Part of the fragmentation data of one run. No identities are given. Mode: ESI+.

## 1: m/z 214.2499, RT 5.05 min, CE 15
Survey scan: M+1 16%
214.2505 100
112.1056 4
152.1388 4
188.1102 3
165.0458 2

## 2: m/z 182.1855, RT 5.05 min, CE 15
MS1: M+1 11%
182.1882 100
100.1056 33
137.0986 29
182.1821 27
100.0690 23
105.0630 22
115.0507 20
83.0543 10
137.1037 8

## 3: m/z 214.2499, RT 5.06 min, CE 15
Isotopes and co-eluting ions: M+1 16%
214.2491 100
183.0734 13
59.0621 12
172.0942 8
117.0639 2

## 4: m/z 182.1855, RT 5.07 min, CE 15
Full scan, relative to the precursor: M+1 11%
182.1856 100
100.1053 77
95.0520 24
84.0828 18
83.0762 17

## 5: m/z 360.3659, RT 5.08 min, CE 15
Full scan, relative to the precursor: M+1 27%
360.3667 100
268.2998 48
91.0466 15
269.2993 6
357.0980 2
192.2391 1
268.7086 1
269.3060 1
171.8937 1
346.6732 1
65.0310 1

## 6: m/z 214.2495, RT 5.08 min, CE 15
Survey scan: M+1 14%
214.2480 100
56.0477 6
176.0833 5
130.0706 4
205.0162 3
174.1215 3
200.1344 2
148.1147 2
198.9606 2

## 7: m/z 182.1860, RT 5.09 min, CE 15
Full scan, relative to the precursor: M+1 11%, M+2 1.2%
182.1856 100
98.0622 58
154.0606 55
156.0753 43
164.0996 40
83.0785 25
179.0317 21

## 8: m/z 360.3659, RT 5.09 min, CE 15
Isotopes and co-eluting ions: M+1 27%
360.3665 100
268.2983 41
91.0460 12
269.3005 6
270.3047 4
58.0575 2
243.1566 2
85.0924 2
269.3102 2
270.2363 1
256.1252 1
55.0469 1
346.2976 1
119.0778 1
209.1834 1
247.1509 1
105.0636 1
255.2869 1

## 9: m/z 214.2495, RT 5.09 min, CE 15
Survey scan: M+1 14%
214.2491 100
103.0470 6
121.0697 4
111.1103 3
124.1386 2
117.0522 2
131.0802 2
200.1019 1

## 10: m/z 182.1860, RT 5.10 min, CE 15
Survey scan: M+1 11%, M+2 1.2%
182.1847 100
165.0527 17
154.0590 12

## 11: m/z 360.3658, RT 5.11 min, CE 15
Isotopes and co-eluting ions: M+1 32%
360.3657 100
268.2993 49
91.0469 16
269.3021 11
268.7151 2
177.0969 2
333.2208 2
149.0146 2
148.1073 1
326.9747 1
93.0622 1
327.9672 1

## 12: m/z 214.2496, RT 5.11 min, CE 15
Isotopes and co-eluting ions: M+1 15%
214.2491 100
111.0377 10
119.0773 7
57.0642 7
176.9832 5
67.9380 4
157.0837 4
185.1034 3
80.9089 3

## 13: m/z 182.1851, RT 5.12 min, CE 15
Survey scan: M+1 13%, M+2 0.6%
182.1858 100
100.1018 23
95.0522 20
128.0513 11
165.1002 10
168.0680 10

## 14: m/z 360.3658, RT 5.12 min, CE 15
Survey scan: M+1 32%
360.3664 100
268.2997 29
269.3046 11
91.0478 9
58.0587 2
270.3047 2
110.9982 1
92.0511 1
110.1315 1
343.0181 1
268.7380 1
163.1279 1
264.0035 1
146.8624 1
268.8265 1
270.2424 1
319.9370 1
344.9130 1

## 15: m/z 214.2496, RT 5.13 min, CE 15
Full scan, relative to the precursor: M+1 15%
214.2495 100
140.1035 5
77.0324 4
185.1000 4
186.0856 3
115.0489 3
194.9550 3
178.9587 2
189.1408 2

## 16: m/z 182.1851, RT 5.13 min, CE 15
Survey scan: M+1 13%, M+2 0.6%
182.1844 100
108.0744 44
137.0981 28
106.0602 17
138.1070 15

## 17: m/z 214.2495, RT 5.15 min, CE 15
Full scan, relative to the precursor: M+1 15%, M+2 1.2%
214.2493 100
174.9871 3
209.0214 2
170.0884 2

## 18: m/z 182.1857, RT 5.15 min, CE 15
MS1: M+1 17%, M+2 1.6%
54.9775 100
169.9794 41
85.9838 24
134.9872 22
137.1023 21
96.0610 19
55.0465 15
167.0787 13

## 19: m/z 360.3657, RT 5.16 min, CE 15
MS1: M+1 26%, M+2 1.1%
360.3658 100
268.2986 33
91.0473 14
269.3020 8
78.8957 1
107.0320 1
167.1349 1
216.7948 1
291.7248 1
252.9099 1
209.1884 1
334.9510 1
245.1538 1
253.9734 1

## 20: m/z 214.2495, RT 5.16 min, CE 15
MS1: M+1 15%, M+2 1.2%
214.2486 100
169.0710 7
160.9488 7
175.0897 4

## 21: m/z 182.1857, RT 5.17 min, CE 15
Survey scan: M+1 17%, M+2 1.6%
182.1873 100
82.0463 31
137.0981 12
121.0687 12
133.0741 12
53.9125 10
153.0605 9
98.0880 8

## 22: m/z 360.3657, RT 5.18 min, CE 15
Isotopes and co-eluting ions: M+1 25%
360.3666 100
268.2975 33
91.0473 22
269.3035 5
269.3091 4
252.1805 3
269.2960 3
178.0943 3
164.0637 2
185.0822 2
234.8786 2
92.0507 2
176.1086 2
262.9491 1
273.7877 1
128.0410 1
343.0120 1
347.3841 1

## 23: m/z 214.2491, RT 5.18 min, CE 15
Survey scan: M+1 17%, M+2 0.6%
214.2498 100
150.1235 10
199.1062 7
175.0126 6
146.0883 5
161.1123 5
141.0547 4
80.0358 4
132.0725 4
158.0893 4
157.0685 3
188.0816 3
196.1246 3
196.0711 3
134.9323 2

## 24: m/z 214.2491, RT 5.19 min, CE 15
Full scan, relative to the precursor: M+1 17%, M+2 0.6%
214.2480 100
128.1172 10
150.9871 7
202.7936 7
171.0840 5
129.0644 5
56.9396 4
143.0450 3
156.1441 3
136.8908 3

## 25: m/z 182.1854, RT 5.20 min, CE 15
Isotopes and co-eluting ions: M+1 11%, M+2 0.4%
83.0781 100
182.1826 81
182.1880 65
165.0983 58
164.0601 56
137.0997 40
96.0626 31
122.9694 26

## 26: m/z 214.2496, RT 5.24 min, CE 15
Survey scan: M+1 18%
214.2499 100
69.0636 15
105.0357 5
196.9439 4
102.0400 4
81.0622 3

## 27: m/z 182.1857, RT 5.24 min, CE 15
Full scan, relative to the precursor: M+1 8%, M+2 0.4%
182.1829 100
83.0781 57
105.0626 36
182.1881 29
112.0683 25
81.0375 14
143.8920 13

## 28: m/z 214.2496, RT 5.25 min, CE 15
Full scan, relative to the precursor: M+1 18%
214.2503 100
117.0643 18
179.0763 8
136.0769 7
199.0475 7
170.0877 6
134.0911 4
94.0694 4

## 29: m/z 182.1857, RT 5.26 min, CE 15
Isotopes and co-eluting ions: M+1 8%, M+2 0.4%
182.1875 100
121.0699 49
137.0982 44
140.1141 36
137.1037 26
95.0552 19
83.0805 16

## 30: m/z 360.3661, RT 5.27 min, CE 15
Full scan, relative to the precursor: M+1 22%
360.3664 100
268.2978 47
269.3050 11
91.0478 9
92.0516 3
269.2961 3
270.3013 3
299.1005 2
309.1870 2
298.8016 2
214.2524 2
117.0640 2
328.9733 2
317.1935 2
317.7374 2
288.2671 1
237.1629 1
157.0659 1

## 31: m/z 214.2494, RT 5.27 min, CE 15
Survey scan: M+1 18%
214.2502 100
137.1034 20
179.9200 15
160.0771 11
131.0572 8
129.8962 4
182.1023 4
108.0612 2
70.0209 2
71.0772 2

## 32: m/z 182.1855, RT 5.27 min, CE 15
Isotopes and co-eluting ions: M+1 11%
182.1855 100
100.1041 98
154.0699 89
165.0993 57
98.0654 56
137.0980 54
95.0524 49
141.9649 35

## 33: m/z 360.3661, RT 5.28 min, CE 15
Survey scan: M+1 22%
360.3661 100
268.2989 43
91.0480 12
269.2992 4
312.8782 2
208.9621 2
347.1075 2
225.1954 1
306.0628 1
123.0752 1
161.1019 1
226.7507 1
329.1743 1
58.0583 1

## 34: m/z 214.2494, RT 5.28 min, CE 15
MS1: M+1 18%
214.2495 100
96.0486 10
107.0666 10
154.1187 9
91.0224 6
94.0576 5
117.0629 3
122.1015 2

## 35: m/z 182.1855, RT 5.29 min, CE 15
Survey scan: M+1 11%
182.1858 100
139.0578 17
100.1061 14
96.0606 9
83.0776 9

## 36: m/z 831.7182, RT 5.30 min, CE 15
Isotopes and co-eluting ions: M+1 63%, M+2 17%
831.7173 100
355.0733 63
281.0497 42
221.0809 29
356.0730 20
341.0217 12
147.0589 12
207.0285 10
542.5616 8
266.9949 8
357.0758 7
267.0016 7
222.0790 7
416.0384 5
549.5038 4
415.0417 4
282.0537 4
267.9989 4

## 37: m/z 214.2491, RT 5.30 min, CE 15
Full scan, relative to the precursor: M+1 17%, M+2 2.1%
214.2493 100
200.1020 11
108.0624 8
174.1017 5
147.1337 4
129.0407 4
186.1245 4
146.0895 3

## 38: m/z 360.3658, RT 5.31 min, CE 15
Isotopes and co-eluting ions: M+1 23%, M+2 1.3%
360.3662 100
268.2996 35
91.0492 14
269.3028 4
225.1801 2
321.6873 1
268.8381 1
268.9414 1
65.0298 1
251.0988 1
134.0670 1
182.0948 1
285.0794 1
252.1213 1
254.2432 1
270.3085 1
327.9659 1
340.8659 1

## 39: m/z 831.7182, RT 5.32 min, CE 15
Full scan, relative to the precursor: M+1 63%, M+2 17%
831.7158 100
355.0734 40
281.0505 39
221.0803 18
356.0764 16
266.9984 14
355.0661 13
147.0598 12
341.0185 11
282.0508 11
207.0288 8
429.0964 7
357.0751 6
415.0419 6
400.9879 6
736.5193 6
326.9723 6
400.9968 5

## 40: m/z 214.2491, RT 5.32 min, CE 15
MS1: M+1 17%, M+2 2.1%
214.2501 100
214.0920 7
213.2525 6

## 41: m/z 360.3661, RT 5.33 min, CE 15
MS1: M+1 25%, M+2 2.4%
360.3658 100
268.2979 48
91.0471 14
269.3003 8
313.7863 3
322.7322 3
353.7166 3
92.0493 3
65.0334 2
312.7056 2
135.0882 2
340.6552 2
133.0955 2
195.0863 2
308.0371 2
326.9767 1
188.1072 1
210.2405 1

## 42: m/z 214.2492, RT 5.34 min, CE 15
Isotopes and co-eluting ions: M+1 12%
214.2500 100
172.2268 6
175.3533 5
209.5356 2

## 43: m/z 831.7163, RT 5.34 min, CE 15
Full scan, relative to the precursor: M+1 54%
831.7171 100
355.0733 67
281.0515 41
356.0805 22
266.9982 18
221.0827 18
341.0217 16
221.0770 13
207.0296 13
503.1227 12
342.0230 10
357.0689 9
356.0685 9
282.0486 7
415.0411 7
282.0573 7
147.0569 7
416.0456 7

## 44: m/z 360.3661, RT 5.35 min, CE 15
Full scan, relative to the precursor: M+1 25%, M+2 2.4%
360.3669 100
268.2997 47
91.0465 11
269.3033 5
281.0839 3
92.0521 2
145.0941 2
58.0565 1
293.2954 1
214.2502 1
304.3729 1
346.1682 1
103.0471 1
301.9221 1
354.8499 1
232.1604 1
327.9640 1

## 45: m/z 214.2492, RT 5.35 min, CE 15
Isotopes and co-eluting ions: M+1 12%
214.2502 100
186.1239 7
156.0595 4
182.0999 4
189.0826 3
129.0618 2
101.9914 2
172.0933 2

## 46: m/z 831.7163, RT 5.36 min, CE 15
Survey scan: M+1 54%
831.7153 100
145.1481 43
355.0732 40
281.0509 33
221.0815 23
266.9994 13
341.0215 13
356.0714 12
207.0276 12
147.0600 12
282.0499 8
429.0975 7
430.0984 7
342.0234 5
338.7334 5
341.0158 5
222.0897 5
357.0721 5

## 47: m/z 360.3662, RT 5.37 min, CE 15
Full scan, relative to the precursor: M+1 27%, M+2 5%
360.3668 100
268.2983 60
91.0471 19
269.2999 9
91.0502 5
316.2660 3
270.3062 2
91.0872 2
342.0258 2
241.9873 2
241.1518 2
170.8594 1
116.9031 1
92.0503 1

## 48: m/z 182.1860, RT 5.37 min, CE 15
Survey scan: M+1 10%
182.1850 100
83.0797 27
96.0504 27
165.0981 16
154.0727 14
104.0423 14
169.0972 11
140.0772 10
100.1040 10
83.0761 4

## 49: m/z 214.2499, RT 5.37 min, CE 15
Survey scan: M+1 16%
214.2484 100
125.0662 6
72.0454 5
133.0580 5
158.0784 4
167.9310 4
187.1189 3
188.0632 3
117.0619 3
170.0679 3
197.1488 3

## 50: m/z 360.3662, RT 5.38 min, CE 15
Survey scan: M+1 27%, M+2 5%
360.3667 100
268.2983 21
91.0473 15
269.3032 5
270.3044 2
92.0500 2
221.7421 1
326.9677 1
153.0643 1
225.1768 1
106.0383 1
268.3213 1
212.2386 1
91.0917 1
254.2466 1
268.9340 1
270.1969 1

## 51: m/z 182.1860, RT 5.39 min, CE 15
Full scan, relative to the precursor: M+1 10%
182.1844 100
165.0932 21
83.0785 19
120.0571 19
137.1033 10
100.1082 10
81.0371 9
124.0685 8
139.1053 8

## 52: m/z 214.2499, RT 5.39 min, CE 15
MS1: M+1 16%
214.2502 100
145.0702 6
173.1056 5
161.0881 4
168.0727 3
200.0283 3
144.0607 2
184.0694 2

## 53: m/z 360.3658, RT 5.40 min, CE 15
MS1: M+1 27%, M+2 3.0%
360.3661 100
268.2996 65
91.0481 18
269.3033 8
243.1598 4
327.9690 3
65.0315 2
327.9564 2
156.1541 2
303.1690 2
268.7278 2
240.8362 2
150.0499 2
268.9433 2
137.0720 1
356.0142 1
339.3491 1

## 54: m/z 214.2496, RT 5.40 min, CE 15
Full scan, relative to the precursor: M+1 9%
214.2493 100
199.0994 4
131.0800 4
145.0690 1

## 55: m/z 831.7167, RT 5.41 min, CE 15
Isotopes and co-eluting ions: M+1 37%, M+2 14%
831.7179 100
355.0738 91
356.0738 31
281.0531 30
221.0794 24
281.0476 20
282.0499 16
207.0289 13
341.0170 13
415.0430 12
341.0262 12
267.0016 12
222.0823 11
267.9959 11
357.0705 11
429.1033 10
147.0595 10
283.0509 9

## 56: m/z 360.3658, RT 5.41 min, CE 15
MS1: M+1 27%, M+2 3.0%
360.3666 100
268.2990 51
91.0465 10
269.3026 6
270.3047 3
65.0303 2
269.3111 2
327.0428 2
243.1515 2
277.0179 2
344.0777 1
353.0386 1
235.2046 1
213.0483 1

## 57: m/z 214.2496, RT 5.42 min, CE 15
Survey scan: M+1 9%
214.2515 100
174.0963 5
171.0623 4
154.0589 2
161.1382 2
170.0735 2

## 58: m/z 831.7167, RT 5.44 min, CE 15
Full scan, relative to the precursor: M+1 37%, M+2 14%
831.7177 100
355.0734 74
281.0496 45
221.0792 37
355.0641 20
341.0223 19
356.0692 17
356.0785 17
357.0713 16
207.0308 14
415.0416 14
147.0594 13
73.0396 12
326.9643 10
266.9943 10
342.0210 8
416.0428 8
278.2208 7

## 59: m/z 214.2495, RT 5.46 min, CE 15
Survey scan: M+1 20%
214.2496 100
186.1173 10
172.1111 6
197.9756 6
169.0686 5
57.0230 4
190.1296 4
175.0595 3
71.0487 3

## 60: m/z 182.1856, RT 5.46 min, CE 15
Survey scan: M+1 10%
95.0529 100
182.1867 94
139.1151 66
83.0780 36
170.0884 26
137.0989 18
165.0976 16

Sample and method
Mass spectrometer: Waters SYNAPT G2-S
